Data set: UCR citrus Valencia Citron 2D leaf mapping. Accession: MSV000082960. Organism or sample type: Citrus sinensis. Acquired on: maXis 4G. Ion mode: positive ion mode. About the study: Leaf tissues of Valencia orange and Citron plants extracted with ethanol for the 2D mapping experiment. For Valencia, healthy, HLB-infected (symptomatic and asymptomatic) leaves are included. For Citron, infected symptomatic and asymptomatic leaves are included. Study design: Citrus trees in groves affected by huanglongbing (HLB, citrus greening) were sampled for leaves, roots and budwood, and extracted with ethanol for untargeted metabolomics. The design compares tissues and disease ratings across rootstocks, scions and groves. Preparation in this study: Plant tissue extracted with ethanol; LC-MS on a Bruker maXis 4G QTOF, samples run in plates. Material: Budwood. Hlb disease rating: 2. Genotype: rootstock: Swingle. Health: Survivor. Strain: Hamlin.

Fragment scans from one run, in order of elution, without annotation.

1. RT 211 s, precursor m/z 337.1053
98.975 5
113.962 7
137.053 8
172.052 6
185.010 6
189.055 4
195.121 5
217.061 7
234.061 6
235.067 5
245.053 5
262.066 10
263.061 6
273.061 5
278.997 7
281.069 5
290.060 8
305.073 8
307.756 5
315.064 5
327.125 7
337.106 100

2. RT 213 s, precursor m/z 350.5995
95.043 8
137.059 18
158.996 13
161.014 10
182.989 10
187.179 9
203.024 13
204.105 9
217.067 9
221.059 11
257.068 9
263.055 8
272.062 25
279.060 11
281.070 26
293.081 14
296.071 16
315.079 100
324.084 17
325.102 18
326.113 12
331.095 11

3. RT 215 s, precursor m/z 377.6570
177.055 2
183.063 2
205.059 3
228.092 2
241.090 2
244.082 2
289.103 2
292.086 2
316.139 3
321.376 2
344.651 3
345.153 3
348.151 2
351.142 2
354.143 5
354.655 8
355.169 4
362.652 8
363.159 4
369.149 5
371.848 2
377.659 100

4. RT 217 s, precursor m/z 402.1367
105.032 15
124.991 8
127.037 10
137.060 9
184.059 9
203.025 11
219.020 14
226.068 26
235.072 19
247.070 9
269.086 100
270.092 10
278.094 42
289.073 11
298.089 56
299.095 13
307.094 25
321.072 9
332.107 9
335.157 14
350.114 67
353.154 10

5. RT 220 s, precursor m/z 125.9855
84.959 100

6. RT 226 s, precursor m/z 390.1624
124.086 11
165.064 12
177.010 18
184.084 12
230.123 12
237.033 13
282.111 16
288.103 16
296.125 16
296.324 12
300.929 14
303.129 15
304.148 12
317.151 45
330.143 88
331.159 12
339.148 100
340.150 16
351.267 14
367.059 13
370.265 13
377.085 12

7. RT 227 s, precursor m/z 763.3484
167.071 5
192.096 5
215.021 6
312.070 5
320.109 5
331.083 5
344.161 5
448.269 9
458.696 5
459.247 5
460.277 5
554.866 5
563.739 5
583.119 5
599.306 12
643.306 6
644.149 6
644.318 9
659.338 6
683.266 7
709.242 5
763.350 100

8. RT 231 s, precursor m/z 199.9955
97.009 9
107.946 15
135.944 8
140.959 7
152.113 13
156.970 7
158.001 41
158.972 18
159.091 9
174.973 16
175.972 30
176.017 31
176.978 43
177.040 10
177.968 6
181.982 14
185.049 14
191.024 5
196.935 14
199.996 100

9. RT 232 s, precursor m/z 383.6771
126.916 2
150.062 2
155.066 2
206.056 2
233.013 2
234.140 2
239.121 2
243.116 2
261.102 2
313.143 4
323.162 2
325.107 3
345.263 2
355.393 2
368.677 3
369.149 2
369.685 5
370.103 2
374.672 10
374.931 2
375.169 2
383.675 100

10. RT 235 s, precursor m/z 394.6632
187.072 16
197.131 13
198.081 11
217.102 14
226.107 12
234.107 20
237.116 17
237.160 15
242.101 13
249.113 53
251.121 12
258.119 24
270.137 42
279.143 100
288.148 26
301.111 16
322.143 37
331.147 19
383.156 39
383.659 12
392.168 12
392.671 20

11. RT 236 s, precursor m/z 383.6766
136.083 2
166.059 1
182.065 1
233.070 1
242.090 1
298.130 2
304.132 1
305.164 1
313.108 1
341.785 1
355.200 1
360.672 7
361.185 2
361.671 2
368.666 3
369.680 3
373.682 1
374.672 15
375.170 5
375.670 1
377.177 2
383.676 100

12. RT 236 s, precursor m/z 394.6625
97.064 9
99.044 10
115.075 18
197.132 9
215.059 10
222.107 19
224.106 10
233.070 19
242.103 16
251.116 15
254.112 9
256.139 11
258.115 11
270.137 40
271.141 9
279.141 100
280.113 12
288.144 11
310.117 9
322.148 19
327.167 12
383.169 11

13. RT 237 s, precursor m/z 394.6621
147.037 6
183.116 6
199.142 6
203.078 5
211.099 6
222.108 8
224.106 8
229.114 8
233.071 11
234.111 8
249.116 15
251.113 13
256.082 5
258.115 21
270.139 29
271.110 8
279.142 100
279.208 8
288.150 17
313.134 8
322.147 13
383.150 14

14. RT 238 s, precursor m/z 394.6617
105.020 5
177.039 6
199.142 5
225.109 6
232.120 6
233.073 5
236.102 5
243.091 6
251.108 8
258.123 13
261.127 9
267.117 6
270.138 35
279.142 100
280.141 7
288.144 16
291.157 5
298.111 5
322.142 13
331.144 5
383.153 13
383.651 10

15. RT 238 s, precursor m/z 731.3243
376.151 20
377.155 5
505.287 9
523.302 17
524.298 10
525.314 4
541.304 4
565.311 8
583.322 17
587.319 4
609.298 11
627.323 7
643.340 5
665.278 4
687.326 18
701.405 4
707.321 4
713.334 7
714.322 5
728.390 17
729.386 7
731.324 100

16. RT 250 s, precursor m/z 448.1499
158.994 7
189.007 6
217.034 5
219.019 5
261.029 15
279.036 31
315.117 6
333.120 6
336.105 7
370.868 7
375.137 6
385.093 5
386.006 6
387.140 6
396.145 100
405.154 7
414.868 8
416.651 7
417.666 7
426.155 43
426.653 21
432.892 5

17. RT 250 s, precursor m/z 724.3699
132.011 13
157.100 12
183.111 10
185.131 11
251.173 14
265.164 10
307.203 12
325.215 16
365.236 14
423.293 13
429.280 10
447.289 13
465.301 25
466.298 13
585.343 35
586.310 10
586.343 13
688.352 48
689.374 19
706.367 100
707.380 27
724.376 51

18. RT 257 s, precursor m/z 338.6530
116.984 5
150.959 5
175.011 5
183.035 5
189.055 6
204.067 5
206.073 11
269.922 7
287.069 5
290.899 7
294.178 5
294.917 5
296.917 5
297.150 6
297.916 5
298.111 5
307.150 6
307.251 5
308.903 7
309.945 6
322.960 5
337.104 100

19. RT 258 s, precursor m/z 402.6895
124.048 1
130.068 11
149.971 1
173.078 2
197.119 2
245.942 1
264.147 2
265.049 1
284.143 2
293.134 1
307.045 2
308.962 1
340.150 1
344.134 2
362.937 2
366.143 2
376.856 1
388.694 3
393.378 2
396.213 1
399.862 1
402.689 100

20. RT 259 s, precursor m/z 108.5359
87.005 100
94.010 42
95.010 28
95.919 22
96.009 30
99.016 25

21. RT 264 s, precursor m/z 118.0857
78.985 5
118.086 100

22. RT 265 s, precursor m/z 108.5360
77.998 68
86.004 35
87.003 100
96.008 27

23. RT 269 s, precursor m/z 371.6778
120.082 5
177.052 16
185.045 7
232.958 6
248.967 5
257.117 6
259.108 6
281.129 8
292.917 6
300.915 6
311.912 6
316.931 5
324.105 5
327.865 7
348.963 6
349.663 8
350.177 7
352.390 5
354.888 12
362.663 5
363.181 8
371.679 100

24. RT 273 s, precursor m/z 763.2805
135.073 13
161.057 30
171.117 15
189.062 13
229.083 13
257.077 18
381.179 13
383.164 19
411.210 25
412.224 18
437.190 20
455.204 24
469.226 23
471.243 18
496.685 15
497.211 18
515.226 100
543.675 16
625.020 15
708.677 13
732.505 14
763.281 19

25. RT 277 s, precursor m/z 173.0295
111.956 15
112.977 12
117.015 11
122.018 12
128.097 17
130.036 7
131.953 18
132.004 20
135.940 11
150.013 100
152.037 12
156.963 24
170.041 26

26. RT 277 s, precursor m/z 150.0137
105.966 13
108.043 11
122.023 5
122.978 17
127.011 10
128.017 20
132.000 15
132.104 10
150.015 100

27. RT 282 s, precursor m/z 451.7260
146.064 2
149.060 2
153.055 1
272.143 1
284.087 2
315.134 2
315.662 2
332.381 2
336.755 1
343.896 1
345.666 2
350.661 2
353.179 2
370.876 2
381.182 2
388.182 2
388.893 3
402.211 2
403.198 2
437.725 7
438.232 3
451.725 100

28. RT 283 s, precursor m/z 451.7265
130.065 4
170.058 2
181.107 2
184.075 2
211.083 2
258.113 3
284.144 2
304.150 2
324.159 3
344.163 2
350.135 2
352.679 3
372.103 2
373.172 2
402.705 11
403.199 5
409.699 5
428.489 2
437.729 7
438.246 2
442.190 3
451.727 100

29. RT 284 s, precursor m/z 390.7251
86.096 100
115.083 21
125.033 14
155.082 29
159.093 43
160.102 17
177.055 13
186.078 12
199.182 22
200.101 17
211.123 19
240.172 12
256.149 53
276.907 16
284.142 33
313.133 14
326.688 22
339.376 12
349.142 16
355.177 13
355.211 17
378.408 11

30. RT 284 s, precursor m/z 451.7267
137.059 2
241.093 2
258.113 2
295.105 2
296.130 2
331.156 2
345.671 4
352.681 3
354.066 4
381.189 3
389.205 2
400.726 2
402.213 4
402.707 2
403.704 5
409.706 2
416.214 5
430.878 3
437.733 3
440.099 2
444.426 2
451.727 100

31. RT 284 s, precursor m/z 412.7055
130.065 11
131.068 3
170.059 1
296.126 1
330.663 1
338.668 1
340.159 1
346.174 1
360.684 3
361.187 1
370.887 2
374.679 1
388.895 2
396.201 2
401.202 1
402.706 2
409.696 5
410.200 100
410.700 30
411.201 6
412.706 5

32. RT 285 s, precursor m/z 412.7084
122.103 3
130.065 18
267.118 3
274.095 4
314.136 4
324.162 4
346.169 4
346.680 3
352.875 3
354.242 3
359.152 4
370.887 6
378.192 4
382.667 3
388.889 5
402.736 3
409.690 3
410.151 8
410.200 100
410.700 38
411.204 12
412.707 11

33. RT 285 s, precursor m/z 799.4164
183.140 14
191.189 16
284.137 47
290.107 14
397.223 21
409.706 56
410.197 21
415.263 15
495.597 18
496.493 14
524.804 13
645.366 14
667.347 16
668.688 15
683.413 14
719.482 14
731.654 16
776.439 13
780.443 100
781.445 46
781.493 16
782.440 20

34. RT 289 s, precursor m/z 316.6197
80.988 3
105.034 7
105.071 4
145.956 3
149.059 14
161.059 4
171.079 3
185.072 3
211.149 3
248.080 4
260.095 5
269.078 4
273.089 10
282.093 100
283.096 6
284.105 3
285.105 7
291.097 12
291.899 3
294.102 23
305.115 3
309.100 4

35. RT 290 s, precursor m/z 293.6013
95.044 13
122.034 12
134.010 11
138.052 9
163.089 12
168.987 10
174.064 9
179.089 9
181.122 9
188.033 10
201.027 11
221.931 11
224.933 9
237.104 10
251.099 15
253.070 9
269.911 12
273.087 20
282.094 100
285.105 19
291.097 12
292.099 12

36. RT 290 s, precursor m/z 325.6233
95.010 38
128.060 42
129.069 42
154.082 48
154.988 38
162.982 51
178.044 42
201.045 45
201.085 48
202.951 38
212.083 45
235.105 42
240.073 42
259.101 72
271.104 100
282.099 97
292.096 58
298.914 39
302.106 90
304.097 39
307.051 43
319.088 48

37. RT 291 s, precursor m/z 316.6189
149.059 20
166.991 4
168.074 5
173.055 4
185.064 4
194.073 4
215.078 5
229.052 4
243.070 5
251.092 5
260.097 8
268.095 4
273.092 12
281.074 4
281.111 4
282.095 100
283.097 10
284.792 4
285.096 6
291.099 13
294.104 23
305.097 4

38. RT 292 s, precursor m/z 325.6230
131.994 31
170.965 46
176.106 31
187.069 45
194.906 32
211.071 34
239.075 100
244.045 34
245.080 32
255.046 31
259.096 54
260.914 38
271.100 34
274.119 35
281.092 35
282.092 35
285.113 68
286.941 48
290.049 45
293.085 34
297.107 44
303.115 38

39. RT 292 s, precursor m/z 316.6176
149.063 27
158.067 8
192.078 14
196.063 8
215.086 15
232.941 11
243.062 9
249.102 9
249.899 9
260.905 10
273.094 34
282.055 11
282.095 100
283.099 13
284.745 17
284.833 11
288.167 10
291.108 15
291.136 9
294.089 14
296.105 10
305.107 9

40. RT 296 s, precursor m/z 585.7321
120.082 8
156.997 8
159.094 12
312.383 9
339.118 8
358.042 8
366.953 7
389.286 7
408.831 9
435.107 9
450.180 8
458.812 7
471.188 11
472.703 7
483.127 8
488.499 7
493.197 8
499.150 7
506.819 7
519.465 7
561.986 7
585.734 100

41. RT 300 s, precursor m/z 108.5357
81.934 42
87.004 73
95.992 36
96.007 100
100.017 67

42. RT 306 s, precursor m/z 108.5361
87.003 21
96.009 7
98.513 100
106.525 14

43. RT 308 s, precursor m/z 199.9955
91.940 11
115.002 9
135.079 10
140.959 23
157.958 7
158.004 35
158.962 25
171.983 9
174.997 12
176.012 51
176.043 12
176.978 43
177.990 13
181.983 10
182.185 12
185.013 18
189.092 11
193.971 8
194.990 27
195.990 9
197.990 10
199.996 100

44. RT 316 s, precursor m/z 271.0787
160.986 23
162.059 19
185.022 23
190.012 23
200.951 19
204.018 19
221.945 21
230.247 20
233.025 49
233.043 67
237.127 22
239.991 22
240.041 26
242.047 46
244.953 21
248.066 24
251.039 53
252.059 100
255.872 22
257.026 24
260.042 21
260.071 20

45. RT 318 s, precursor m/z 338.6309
98.976 60
116.985 44
134.995 21
135.080 36
158.008 33
176.022 62
199.076 19
212.100 15
213.085 15
215.108 16
216.113 29
225.087 39
229.099 19
234.091 45
243.097 51
249.127 17
252.101 36
265.092 24
273.110 19
299.092 23
316.119 16
337.104 100

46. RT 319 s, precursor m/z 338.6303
81.029 13
98.973 35
116.984 26
134.997 27
140.001 15
153.006 12
158.011 46
171.114 11
176.021 23
178.080 13
195.078 14
213.088 16
225.091 23
234.089 42
243.097 23
252.102 15
256.091 14
264.103 19
273.106 14
282.110 11
304.112 16
337.105 100

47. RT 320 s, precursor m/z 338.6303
79.021 9
98.974 37
135.076 10
153.015 13
158.013 13
161.065 14
176.026 11
186.010 9
191.887 9
203.089 12
213.064 9
216.107 9
222.094 9
230.101 9
234.090 43
243.097 43
246.099 10
260.092 9
273.104 9
279.136 11
314.919 11
337.102 100

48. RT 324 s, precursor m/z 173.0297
88.011 11
122.021 27
131.007 5
131.933 7
132.004 35
142.979 10
150.013 100
151.106 9
152.123 7
157.004 9
167.940 8

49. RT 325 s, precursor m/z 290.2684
75.065 13
105.032 12
118.085 10
141.003 9
175.039 11
187.037 12
229.085 22
239.050 13
242.246 50
250.046 9
253.023 5
256.924 19
269.277 9
271.016 9
272.260 15
275.945 25
287.121 9
290.268 100

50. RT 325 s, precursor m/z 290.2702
117.072 10
122.080 9
171.072 7
187.022 12
192.913 6
193.945 9
194.908 8
229.085 9
238.913 8
242.248 34
243.256 7
252.072 7
261.132 7
262.108 6
263.047 6
265.930 7
267.109 6
268.933 10
269.068 6
271.929 7
288.290 8
290.267 100

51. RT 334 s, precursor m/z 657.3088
228.955 6
245.143 7
267.120 6
282.080 7
407.865 6
411.453 6
413.182 7
414.295 7
453.218 7
459.880 6
467.846 6
471.726 6
473.853 6
485.901 7
491.512 6
499.757 5
522.214 8
618.241 6
633.083 7
654.334 6
655.148 7
657.306 100

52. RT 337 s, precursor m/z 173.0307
84.958 8
88.014 11
122.021 30
132.003 27
133.982 16
142.026 11
143.989 12
147.038 18
149.936 6
150.014 100
165.071 7
168.025 10
170.039 10

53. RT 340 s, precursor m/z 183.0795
95.047 9
97.969 11
105.032 13
113.964 10
115.979 9
123.003 9
134.975 8
141.959 38
142.981 14
144.003 16
153.017 9
153.949 4
159.966 19
160.023 7
161.033 11
162.006 9
167.010 6
170.044 9
176.976 20
178.995 7
183.078 100

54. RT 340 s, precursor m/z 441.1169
177.013 6
180.007 7
222.189 7
229.971 6
313.060 11
313.119 19
326.832 8
352.090 8
355.878 10
360.857 10
385.183 6
394.322 15
400.324 10
403.182 7
411.065 17
414.855 7
415.120 8
417.376 10
419.989 7
439.262 6
439.347 9
441.120 100

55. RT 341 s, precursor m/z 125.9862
84.958 100
96.987 9
102.911 7
102.970 21
106.086 9

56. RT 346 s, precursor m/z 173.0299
84.961 6
99.077 8
126.996 6
131.927 8
132.008 7
133.008 20
141.033 5
147.043 8
149.020 13
149.921 8
149.941 15
150.013 100
151.940 5
154.959 6
159.028 11
161.990 10
170.047 12

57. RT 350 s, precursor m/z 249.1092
120.081 11
170.963 11
173.987 8
176.041 7
184.943 7
186.998 5
188.977 7
191.940 13
198.961 9
201.010 11
203.933 8
204.137 5
221.964 11
222.940 6
235.036 9
246.949 10
247.166 8
249.108 100

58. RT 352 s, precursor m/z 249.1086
190.932 10
198.958 7
201.070 8
206.119 7
208.948 9
210.183 9
210.917 6
239.851 12
247.243 13
249.111 100

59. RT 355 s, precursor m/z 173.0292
84.958 17
90.900 8
122.017 5
132.003 15
133.005 6
135.941 6
145.012 14
148.022 7
148.977 5
149.940 20
150.014 100
156.965 9
168.027 6
168.053 9

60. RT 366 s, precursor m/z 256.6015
115.052 45
123.115 51
135.087 64
143.003 45
152.046 71
178.059 80
200.043 53
201.055 100
203.033 45
205.045 71
206.009 67
217.056 58
217.094 45
227.067 91
234.939 73
239.162 58
244.077 62
244.927 49
245.063 51
246.092 65
252.941 84
253.964 64

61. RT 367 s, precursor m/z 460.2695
111.046 13
119.085 88
135.078 29
257.078 14
281.135 26
295.107 14
297.897 16
306.830 14
331.408 12
346.000 14
360.847 12
365.870 13
371.297 14
396.199 16
396.332 14
410.380 12
415.215 100
415.401 13
416.209 35
422.509 13
426.849 14
439.160 16

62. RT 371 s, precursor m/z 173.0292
109.100 7
122.019 6
130.007 10
130.039 6
131.011 7
131.920 6
132.003 14
133.010 5
148.017 7
148.938 6
148.974 4
149.946 4
149.980 5
150.014 100
151.937 6
151.980 9
155.973 9
157.027 5
161.990 5
167.951 4
168.027 4

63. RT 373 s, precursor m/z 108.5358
87.005 100
95.012 38
96.008 38
97.014 25
102.871 23
104.018 26
104.032 22
105.001 30
105.025 38
106.015 43
